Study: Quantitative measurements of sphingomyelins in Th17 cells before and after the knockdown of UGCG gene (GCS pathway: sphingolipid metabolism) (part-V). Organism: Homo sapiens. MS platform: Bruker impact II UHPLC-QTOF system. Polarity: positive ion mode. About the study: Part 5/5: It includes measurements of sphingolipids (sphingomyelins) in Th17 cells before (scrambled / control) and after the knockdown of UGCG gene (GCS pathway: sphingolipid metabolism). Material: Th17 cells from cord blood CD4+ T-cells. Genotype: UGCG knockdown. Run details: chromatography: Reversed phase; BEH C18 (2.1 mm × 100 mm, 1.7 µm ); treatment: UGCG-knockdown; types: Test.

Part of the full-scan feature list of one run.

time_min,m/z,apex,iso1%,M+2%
8.11,740.672,4.6e4,44,13
8.11,745.627,1.6e4,51,14
8.20,719.591,1.7e4,47,22
8.20,703.618,8.0e3,44,14
8.20,425.396,6.2e3,36,-
8.21,919.708,9.2e3,73,32
8.21,898.778,7.6e3,63,21
8.23,872.765,7.1e3,61,-
8.24,893.694,9.1e3,61,28
8.25,867.679,1.9e4,63,26
8.26,846.750,1.5e4,58,20
8.28,841.664,4.3e4,56,23
8.28,820.735,3.4e4,60,19
8.28,825.690,1.1e4,56,18
8.29,815.648,5.2e4,54,21
8.29,794.719,4.6e4,55,16
8.29,799.675,1.5e4,56,22
8.33,789.633,3.8e4,50,20
8.33,768.704,3.3e4,50,14
8.34,773.658,9.8e3,56,17
8.42,829.664,8.6e3,55,25
8.43,921.724,1.9e4,64,26
8.43,900.796,1.5e4,64,21
8.44,803.648,7.1e3,-,-
8.44,808.735,6.7e3,-,-
8.45,782.719,7.6e3,45,17
8.45,895.709,2.6e4,61,25
8.45,575.500,9.2e3,46,-
8.46,874.780,2.4e4,62,22
8.46,879.735,7.5e3,56,20
8.50,848.765,5.7e4,56,18
8.50,869.694,5.2e4,59,24
8.50,853.720,1.5e4,58,19
8.52,822.750,8.3e4,56,19
8.52,843.679,7.7e4,53,22
8.52,827.705,2.5e4,49,16
8.52,867.645,7.1e3,57,64
8.53,252.908,6.1e3,-,-
8.57,796.734,6.1e4,55,15
8.57,817.663,5.9e4,51,19
8.57,801.689,1.6e4,54,16
8.62,451.246,6.8e3,-,-
8.65,857.694,7.9e3,55,21
8.65,836.765,7.1e3,53,22
8.68,923.740,3.8e4,63,26
8.68,902.811,3.7e4,60,22
8.69,907.766,1.1e4,58,19
8.70,831.679,9.5e3,49,24
8.70,810.750,9.0e3,58,20
8.72,876.796,5.6e4,62,18
8.72,897.725,5.0e4,61,24
8.72,881.751,1.4e4,61,24
8.78,850.781,8.9e4,57,19
8.78,855.736,2.4e4,56,18
8.78,895.675,6.3e3,56,69
8.78,871.710,7.6e4,61,24
8.84,824.766,8.3e4,57,16
8.84,845.695,7.7e4,57,22
8.84,829.721,2.2e4,59,17
8.92,829.702,7.1e3,-,-
8.98,803.685,7.5e3,55,23
9.00,369.349,6.4e4,33,6
9.00,904.827,6.0e4,66,22
9.00,925.756,5.2e4,60,27
9.00,909.782,1.8e4,66,24
9.00,647.570,6.3e3,54,12
9.01,663.544,1.4e4,52,18
9.01,452.242,1.2e4,28,-
9.02,450.244,2.3e4,-,-
9.05,883.767,1.1e4,58,21
9.06,899.740,3.4e4,60,27
9.06,878.812,3.2e4,65,20
9.14,873.725,4.3e4,56,22
9.14,852.796,4.1e4,58,17
9.14,857.752,1.1e4,60,20
9.22,857.733,7.1e3,62,27
9.31,831.716,1.3e4,55,25
9.31,537.521,1.1e4,35,10
9.38,927.771,1.5e4,66,27
9.38,906.843,1.3e4,65,24
9.48,901.757,1.5e4,57,24
9.48,880.828,1.2e4,66,19
11.95,330.265,1.2e4,-,-
12.91,235.912,1.6e4,-,-
13.80,233.913,1.7e4,-,-
14.09,305.033,6.0e3,-,-
15.11,328.265,2.3e5,23,-
15.14,256.298,1.3e4,-,-
15.15,426.278,2.9e4,30,14
15.16,226.951,2.2e4,-,-
15.16,311.888,8.9e3,19,45
15.16,379.875,7.8e3,14,44
15.16,242.924,6.9e3,-,-
15.16,362.925,6.5e3,-,-
15.16,447.863,6.2e3,19,45
15.17,410.304,4.5e4,28,6
15.34,229.892,1.3e4,-,-
15.34,239.888,6.6e3,7,103
15.35,252.908,2.3e4,7,93
15.37,231.891,1.1e4,-,-
